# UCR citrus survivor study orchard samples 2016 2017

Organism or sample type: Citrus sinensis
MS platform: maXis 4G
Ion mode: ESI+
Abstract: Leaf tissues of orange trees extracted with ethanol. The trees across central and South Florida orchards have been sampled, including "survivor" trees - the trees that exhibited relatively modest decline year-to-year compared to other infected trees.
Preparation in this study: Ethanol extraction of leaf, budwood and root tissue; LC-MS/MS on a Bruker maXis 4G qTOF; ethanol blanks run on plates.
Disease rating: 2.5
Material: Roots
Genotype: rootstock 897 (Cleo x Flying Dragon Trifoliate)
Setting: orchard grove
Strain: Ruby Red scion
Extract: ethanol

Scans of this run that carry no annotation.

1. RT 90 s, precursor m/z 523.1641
#mass/charge|rel. int.
523.163|100
479.177|40
147.043|14
437.169|11
480.181|10
131.049|8
438.172|6
275.105|5
164.080|4
257.097|4
209.152|4
498.493|4
362.107|4
281.041|3
521.221|3
280.080|3
375.089|3
506.153|3
264.136|3
116.036|3
119.043|3
511.085|3
520.194|3
282.080|3
318.091|3
520.090|3
520.219|3
256.935|3
266.036|3
346.085|3
369.325|3
382.135|3
508.006|3
417.007|2
503.206|2
187.049|2

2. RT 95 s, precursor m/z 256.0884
#mass/charge|rel. int.
256.089|100
184.066|17
205.073|15
193.073|13
252.946|13
229.049|12
234.956|12
227.069|10
158.998|9
247.084|9
189.053|9
169.023|9
235.081|7
202.029|7
175.062|6
223.083|6
146.030|6
216.021|6
217.046|6
236.076|5
246.111|5
245.045|5
127.038|5
203.074|5
127.075|4
209.078|4
226.085|4
248.090|4
81.069|4
149.060|4
133.043|4
147.049|4
201.052|4
237.107|4
155.036|4
241.081|4

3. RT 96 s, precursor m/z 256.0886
#mass/charge|rel. int.
256.088|100
193.068|16
177.051|14
252.947|12
175.063|11
145.029|11
223.087|10
245.062|9
184.068|9
189.050|9
187.032|8
201.055|8
237.099|8
227.060|7
205.071|7
227.775|7
145.047|6
217.052|6
246.052|6
147.081|6
236.045|6
160.024|5
199.922|5
236.024|5
162.986|5
237.028|5
121.098|5
196.998|5
200.975|5
149.057|5
205.053|5
85.025|5
167.057|5
117.056|4
206.984|4
212.012|4

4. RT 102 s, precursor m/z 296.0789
#mass/charge|rel. int.
163.038|100
273.063|77
264.057|15
237.027|14
164.042|13
219.016|12
291.037|12
255.052|9
203.023|7
294.074|7
200.034|5
282.069|5
293.039|5
285.071|5
177.007|4
212.034|4
185.017|4
85.028|4
274.061|4
98.973|3
201.005|3
142.996|3
128.986|3
146.994|3
287.050|3
105.034|3
152.021|3
191.021|3
112.991|3

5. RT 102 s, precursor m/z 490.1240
#mass/charge|rel. int.
163.038|100
490.124|77
325.092|48
164.043|12
179.033|11
326.094|9
85.027|7
331.098|7
471.151|7
272.043|6
273.065|6
219.018|6
264.050|5
237.027|5
200.030|4
435.129|4
336.063|3
341.086|3
279.014|3
129.056|3

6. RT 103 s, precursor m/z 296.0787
#mass/charge|rel. int.
163.038|100
273.065|47
105.032|41
237.026|13
255.045|10
112.990|9
219.012|9
203.027|9
274.066|8
200.034|8
177.004|7
164.048|7
282.069|7
264.057|7
161.017|6
273.028|6
158.999|6
291.001|6
255.024|5
285.080|5
291.036|5
85.029|5
255.002|5
131.000|5
201.011|5
124.991|5
185.005|4
106.041|4
92.053|4
261.010|4
152.018|4
244.071|4
275.069|4
208.063|4
184.076|3
215.026|3

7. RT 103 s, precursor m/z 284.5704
#mass/charge|rel. int.
163.038|100
273.066|26
224.993|16
128.985|10
237.025|9
255.047|8
275.017|8
191.023|8
97.025|7
149.013|7
274.062|7
186.968|6
156.978|6
173.009|6
281.062|6
121.062|5
158.978|5
229.000|5
243.087|5
85.028|5
105.033|5
143.002|5
147.114|5
177.919|5
197.177|5
245.027|5
110.975|5
205.047|5
211.010|5
251.024|5
255.007|5
154.999|5
221.053|5
230.910|5
154.929|5
162.992|5

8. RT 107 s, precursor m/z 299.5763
#mass/charge|rel. int.
279.063|100
193.048|62
288.069|15
237.030|13
178.026|11
186.974|11
188.992|10
194.054|10
281.053|9
289.067|9
298.075|8
233.989|8
297.076|8
111.043|8
177.007|7
270.056|7
215.032|7
226.019|7
270.006|7
270.986|7
272.867|6
85.024|6
161.007|6
171.026|6
223.969|6
227.044|6
233.047|6
279.106|6
124.993|6
238.961|5
243.112|5
264.977|5
89.023|5
234.991|5
280.033|5
132.994|5

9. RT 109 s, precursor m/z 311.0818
#mass/charge|rel. int.
279.063|100
105.035|24
193.044|22
237.027|18
281.055|14
277.007|10
280.062|10
83.051|10
201.131|10
288.061|9
124.989|9
214.035|9
247.822|9
297.071|9
206.029|8
217.078|8
241.996|8
79.051|8
232.053|8
265.090|8
194.054|7
261.034|7
309.082|7
279.279|7
298.073|7
149.020|7
219.015|7
229.081|7
242.974|7
95.087|6
121.024|6
173.129|6
189.005|6
266.068|6
270.047|6
95.011|6

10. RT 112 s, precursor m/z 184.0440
#mass/charge|rel. int.
159.968|100
141.958|62
97.969|31
177.978|17
142.984|16
129.978|16
184.046|15
135.937|12
175.038|12
120.953|11
75.029|11
113.965|11
162.007|10
177.963|10
174.984|10
180.020|10
115.980|9
131.978|7
161.966|7

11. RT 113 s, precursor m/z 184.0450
#mass/charge|rel. int.
159.969|100
141.961|59
97.969|33
177.984|21
142.977|16
142.053|15
173.966|15
160.971|15
170.045|14
174.968|12
161.037|11
174.989|10
96.993|9
115.968|9
126.008|8
98.976|8
125.984|7
166.029|7

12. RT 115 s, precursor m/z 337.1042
#mass/charge|rel. int.
337.104|100
147.043|70
120.079|10
262.061|9
229.075|9
119.084|7
241.036|7
119.056|7
177.044|6
187.019|6
295.014|5
316.104|5
163.152|5
315.108|5
319.122|5
222.112|5
106.034|5
157.015|5
176.076|4
322.197|4
97.028|4
286.900|4
317.932|4
175.040|4
196.081|4
232.097|4
252.090|4
263.064|4
264.969|4
312.928|4
121.104|4
215.034|4
134.037|4
140.975|4
193.045|4
232.879|4

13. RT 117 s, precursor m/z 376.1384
#mass/charge|rel. int.
376.138|100
230.115|26
332.149|16
272.124|14
243.089|13
355.113|10
231.118|9
157.089|9
207.069|8
169.032|8
172.076|8
216.101|8
283.212|7
190.087|7
232.099|7
328.153|7
358.262|6
198.089|6
199.098|6
205.118|6
173.081|6
298.037|6
296.074|5
117.071|5
147.112|5
202.083|5
311.124|5
177.057|5
281.050|5
365.873|5
192.099|5
258.105|5
332.088|5
201.011|4
217.020|4
322.118|4

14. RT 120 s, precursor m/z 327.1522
#mass/charge|rel. int.
285.115|100
205.122|96
297.108|79
239.066|73
271.090|72
206.128|61
163.037|57
280.085|56
296.123|56
217.049|55
304.932|51
259.094|48
305.074|45
91.037|44
183.981|44
277.071|44
243.086|43
261.102|43
272.102|43
229.091|37
149.054|36
225.084|36
236.085|36
169.028|35
175.030|35
223.067|35
287.097|35
113.026|33
115.038|33
145.048|33
213.055|33
241.045|33
244.017|33
259.069|33
281.124|33
113.059|32

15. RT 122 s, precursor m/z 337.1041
#mass/charge|rel. int.
337.104|100
294.917|10
277.038|7
128.987|6
262.286|6
105.020|6
120.073|5
126.990|5
143.032|5
91.058|5
178.074|5
290.070|5
180.037|5
249.063|5
262.056|5
290.894|5
314.887|5
147.013|4
247.110|4
265.054|4
295.059|4
299.898|4
301.007|4
163.038|4
166.078|4
230.033|4
272.071|4
315.789|4
207.044|4
207.064|4
273.029|4
159.107|4
326.909|4
147.044|4
149.010|3
161.131|3

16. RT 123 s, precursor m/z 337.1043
#mass/charge|rel. int.
337.105|100
294.918|12
312.925|10
301.136|8
216.935|7
165.058|6
218.026|6
273.142|6
97.025|5
254.043|5
316.103|5
255.072|5
277.112|5
322.935|5
146.060|5
256.100|5
331.138|5
186.072|5
191.022|5
274.949|5
138.055|4
251.062|4
175.032|4
227.050|4
237.035|4
253.039|4
177.086|4
236.054|4
276.914|4
293.896|4
169.097|4
325.180|4
255.039|3
319.227|3
257.804|3
121.063|3

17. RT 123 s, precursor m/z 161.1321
#mass/charge|rel. int.
161.133|100
131.971|15
95.086|12
133.107|9
158.010|9
145.009|8
81.069|7
96.008|7
147.032|7
136.949|6

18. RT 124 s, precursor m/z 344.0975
#mass/charge|rel. int.
134.060|100
344.100|16
135.061|10

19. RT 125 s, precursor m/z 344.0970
#mass/charge|rel. int.
134.059|100
344.093|44
137.057|15
222.059|14
235.101|12
289.001|12
135.063|10
167.036|10
193.054|9
196.053|9
243.170|9
223.117|8
209.949|7
285.008|7
159.118|7
128.068|6
130.044|6
137.170|6
161.048|6
245.163|6
184.084|6
192.019|6
119.158|6
157.035|6
237.026|5
328.084|5
221.113|5
150.013|5
177.010|5
206.085|5
241.041|5
264.899|5
336.087|5
337.993|5
332.092|5
336.126|5

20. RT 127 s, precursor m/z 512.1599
#mass/charge|rel. int.
229.085|100
391.143|24
392.147|10
230.089|9
251.069|8
281.081|7
509.126|7
175.035|6
201.056|6
187.040|5
259.097|5
230.034|5
193.046|4
299.090|4
219.020|4
188.079|4
509.173|4
510.197|4
159.044|3
390.155|3

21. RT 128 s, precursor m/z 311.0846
#mass/charge|rel. int.
193.049|100
288.068|49
194.052|11
237.028|10
279.061|9
291.041|8
297.073|6
203.024|6
219.016|5
270.061|5
273.026|5
161.016|4
201.006|4
289.069|4
178.023|4
267.016|3
300.072|3

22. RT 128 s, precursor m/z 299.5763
#mass/charge|rel. int.
193.049|100
237.027|22
288.067|20
291.039|17
194.055|10
203.026|8
273.028|8
229.075|7
234.986|6
143.006|6
173.084|6
194.026|6
206.035|5
184.030|5
110.985|5
297.074|5
130.987|5
189.006|5
288.039|5
198.072|5
209.013|5
279.106|5
294.016|5
268.003|4
128.024|4
132.038|4
255.059|4
216.067|4
225.030|4
239.052|4
252.094|4
201.008|4
212.030|4
231.096|4
246.031|4
152.024|4

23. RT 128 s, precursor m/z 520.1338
#mass/charge|rel. int.
520.135|100
193.049|90
355.103|23
194.053|9
375.088|8
302.052|7
356.102|6
207.068|5
294.058|5
331.102|5
321.028|5
309.030|4
288.070|4
215.031|4
517.203|4
152.107|4
230.036|3
178.027|3
293.046|3
219.177|3
189.126|3
501.156|3

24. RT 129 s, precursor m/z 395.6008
#mass/charge|rel. int.
193.048|100
231.228|27
231.195|23
145.055|23
240.060|23
237.024|22
393.035|22
363.075|21
192.128|20
329.076|20
117.096|19
147.014|19
157.091|19
337.108|19
222.045|18
223.052|18
229.078|18
153.088|17
180.098|17
301.996|17
376.179|17
236.115|16
247.039|16
327.146|16
160.031|16
224.033|16
266.926|16
340.002|16
374.053|16
99.983|15
186.990|15
255.009|15
257.034|15
376.094|15
393.109|15
119.052|14

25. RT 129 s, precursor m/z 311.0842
#mass/charge|rel. int.
193.049|100
288.069|46
237.029|9
291.036|9
194.051|9
270.060|7
178.026|7
110.973|6
305.046|5
207.033|5
201.005|4
112.994|4
161.012|4
179.024|3
185.007|3
219.016|3
273.030|3
203.022|3
221.035|3
233.035|3
297.066|3

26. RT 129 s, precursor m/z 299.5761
#mass/charge|rel. int.
193.047|100
288.066|93
288.101|38
219.017|30
175.038|23
177.005|19
218.041|19
273.028|19
291.038|19
270.061|18
297.910|18
126.031|17
179.021|17
213.081|17
239.041|17
200.988|15
231.106|15
159.000|14
132.961|14
125.061|13
160.045|13
297.037|13
85.030|12
222.086|12
176.041|12
250.086|12
159.070|11
207.066|11
269.135|11
289.290|11
297.082|11
192.772|11
193.990|11
211.060|11
232.969|11
235.924|11

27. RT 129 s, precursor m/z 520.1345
#mass/charge|rel. int.
193.049|100
207.063|39
355.107|29
207.139|23
520.133|21
189.128|17
225.145|17
147.047|10
517.197|10
216.033|10
331.098|9
215.032|9
356.105|8
507.501|8
194.050|7
351.040|7
124.088|7
147.115|7
518.126|7
260.101|6
508.004|6
149.094|6
321.036|6
504.319|6
175.041|6
121.025|6
131.037|6
209.149|6
223.128|6
332.108|6
358.118|6
417.115|6
293.132|5
172.040|5
199.113|5
226.042|5

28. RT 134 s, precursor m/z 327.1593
#mass/charge|rel. int.
327.161|100
239.069|23
271.095|23
259.093|19
297.113|12
285.061|9
240.072|8
241.050|7
285.103|7
109.026|7
229.089|7
204.038|6
227.070|6
266.956|6
155.083|6
157.059|5
239.094|5
185.037|5
264.068|5
280.341|5
253.079|5
275.900|5
293.066|5
212.108|5
281.912|5
229.046|5
311.129|5
177.050|4
229.065|4
150.065|4
158.986|4
208.063|4
220.175|4
269.134|4
294.068|4
134.059|4

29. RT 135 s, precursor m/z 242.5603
#mass/charge|rel. int.
203.068|100
204.061|45
196.236|31
218.051|31
228.083|29
159.085|28
209.093|28
218.919|28
100.105|27
187.039|25
217.979|25
232.088|24
119.017|24
144.971|23
202.068|22
233.061|22
228.053|21
234.053|21
230.061|20
125.095|20
163.148|20
175.041|19
183.097|19
128.064|18
150.978|18
140.000|17
173.036|17
189.050|17
171.078|17
226.016|17
170.036|16
201.989|16
220.047|16
149.131|14

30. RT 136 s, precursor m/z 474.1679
#mass/charge|rel. int.
185.097|100
430.180|95
474.170|67
180.102|30
127.031|28
203.071|27
431.182|23
186.106|20
371.107|13
230.095|9
187.093|6
85.028|5
175.038|5
126.022|5
223.060|5
452.123|5
185.047|4
128.035|4
275.062|4
187.045|4
386.116|4
97.026|4
110.936|4
346.123|4
438.715|4
386.778|3
105.053|3
428.141|3
143.022|3
209.085|3

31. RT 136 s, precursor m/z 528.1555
#mass/charge|rel. int.
245.080|100
222.075|76
528.161|57
203.070|48
175.039|22
247.096|22
187.039|20
207.058|17
229.085|11
127.038|10
277.183|8
145.046|8
223.081|7
246.081|7
99.050|7
366.107|6
223.107|6
322.098|6
188.040|6
371.115|5
188.017|4
253.007|4
378.429|4
211.075|4
249.010|4
249.115|4
398.053|4
525.221|4
301.067|4
367.071|4
398.113|4
466.102|4
338.073|4
351.104|4
287.140|4
299.185|4

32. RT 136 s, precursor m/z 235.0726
#mass/charge|rel. int.
203.072|100
230.093|56
186.106|54
127.033|35
175.043|19
171.048|18
197.043|18
176.044|17
161.024|13
196.065|13
216.115|13
187.044|13
177.059|13
185.092|13
187.107|13
195.018|13
200.060|13
223.095|13
223.887|13
117.999|12
186.042|12
155.056|11
191.049|11
214.068|11
157.057|11
222.091|11
125.096|10
116.983|10
121.022|10
219.176|10
169.084|9
197.064|9
206.977|9

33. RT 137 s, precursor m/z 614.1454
#mass/charge|rel. int.
614.149|100
205.048|68
410.111|61
177.055|39
211.021|32
340.065|29
249.031|19
177.034|19
130.046|17
175.037|15
147.043|13
596.104|13
201.008|13
206.054|12
131.085|11
570.635|11
259.100|11
504.973|10
283.104|10
316.088|10
190.024|9
202.080|9
576.830|9
303.048|9
499.197|9
235.049|8
547.993|8
190.043|8
169.057|8
281.056|8
173.035|8
339.011|8
382.078|8
457.138|8
485.109|8
544.195|8

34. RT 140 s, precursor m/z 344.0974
#mass/charge|rel. int.
134.059|100
344.098|26
135.062|5
116.048|4
276.111|3
199.103|3
303.132|3

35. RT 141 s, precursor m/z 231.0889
#mass/charge|rel. int.
231.092|100
176.044|76
175.038|63
215.067|41
188.042|40
134.062|40
202.059|33
185.055|31
174.074|25
212.076|25
185.231|25
199.967|25
207.143|25
160.024|23
211.068|23
187.079|22
144.057|21
141.073|20
135.065|19
156.085|19
171.076|19
203.084|19
119.018|19
229.086|18
197.012|17
215.040|17
110.979|16
159.039|16
170.071|16
179.111|16
97.029|16
150.089|16
184.085|16
186.068|16
188.071|16
200.034|16

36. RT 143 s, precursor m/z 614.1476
#mass/charge|rel. int.
205.049|100
614.146|86
207.065|58
410.105|50
177.032|50
130.053|37
265.035|34
340.060|34
229.083|33
211.018|30
263.048|27
285.132|27
289.054|24
358.089|24
281.060|23
257.080|19
485.108|19
249.024|19
612.129|17
611.255|17
131.044|16
202.000|16
206.055|15
596.143|15
209.009|15
311.137|14
329.165|14
412.125|14
234.114|13
175.038|13
175.130|13
112.034|12
147.045|12
177.057|12
189.053|12
369.109|12

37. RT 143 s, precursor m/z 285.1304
#mass/charge|rel. int.
285.130|100
262.038|13
198.051|13
240.065|11
159.069|10
202.053|10
226.046|9
265.064|9
203.045|8
187.033|7
242.044|7
266.087|7
169.056|7
209.011|6
161.134|6
273.057|6
155.145|6
171.043|6
259.016|5
280.094|5
128.004|5
225.038|5
262.945|5
136.048|5
191.191|5
219.138|5
253.024|5
271.047|5
174.053|5
234.949|5
238.075|5
243.050|5
246.936|5
173.041|4
230.081|4
173.080|4

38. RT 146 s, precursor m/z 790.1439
#mass/charge|rel. int.
278.041|100
280.039|33
279.043|12
535.090|7
533.098|6

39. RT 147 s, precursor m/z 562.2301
#mass/charge|rel. int.
194.117|100
562.227|64
559.229|59
207.066|52
560.233|21
160.074|20
224.105|17
175.040|15
148.076|9
195.121|9
208.071|8
191.117|7
242.119|7
105.034|6
366.136|6
147.044|4
146.058|4
351.098|4
338.142|4
148.045|3
369.113|3
85.032|3
337.110|3

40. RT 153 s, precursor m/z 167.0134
#mass/charge|rel. int.
143.996|100
125.985|68
162.006|49
84.960|39
84.945|13
125.006|10
142.969|9
102.971|9
153.010|9
121.077|6
